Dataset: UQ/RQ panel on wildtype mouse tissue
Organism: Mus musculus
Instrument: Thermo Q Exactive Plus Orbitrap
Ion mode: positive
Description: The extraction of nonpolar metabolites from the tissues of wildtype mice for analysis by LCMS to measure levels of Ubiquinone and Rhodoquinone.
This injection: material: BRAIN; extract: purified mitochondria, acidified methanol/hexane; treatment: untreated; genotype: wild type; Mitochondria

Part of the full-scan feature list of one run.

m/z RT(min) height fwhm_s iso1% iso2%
813.692 1.38 1.7e5 2 - -
859.524 1.38 1.0e5 4 - -
866.446 1.38 5.1e4 4 - -
874.477 1.38 4.3e4 1 - -
907.609 1.38 6.0e4 1 - -
716.550 1.39 7.8e4 4 49 -
818.593 1.40 4.9e4 4 - -
882.511 1.40 4.6e4 4 - -
828.523 1.41 5.0e4 1 - -
612.541 1.41 9.5e4 79 - -
856.570 1.41 8.8e4 3 - -
874.490 1.41 4.8e4 3 - -
859.528 1.41 1.1e5 2 - -
803.574 1.41 4.5e4 23 - -
880.512 1.41 5.8e4 2 - -
805.567 1.41 5.5e4 8 - -
907.622 1.41 5.5e4 1 - -
822.508 1.41 4.6e4 2 - -
741.530 1.42 5.2e4 8 - -
861.527 1.42 4.6e4 3 - -
866.467 1.43 3.8e4 4 - -
854.585 1.44 4.7e4 4 - -
831.558 1.44 4.4e4 2 - -
820.591 1.44 7.4e4 1 - -
881.515 1.44 4.4e4 10 - -
673.525 1.44 3.8e4 4 - -
928.603 1.45 4.9e4 1 - -
859.536 1.45 1.0e5 1 - -
907.624 1.45 4.9e4 1 - -
742.538 1.45 3.9e4 4 - -
882.512 1.45 3.8e4 5 - -
672.524 1.45 8.5e4 3 - -
876.552 1.45 6.7e4 2 - -
833.603 1.45 6.4e4 13 - -
752.277 1.45 6.1e4 95 - -
752.332 1.45 5.0e4 29 - -
877.534 1.45 3.8e4 4 - -
874.492 1.46 5.2e4 1 - -
850.493 1.46 4.9e4 18 57 -
727.546 1.46 4.9e4 24 - -
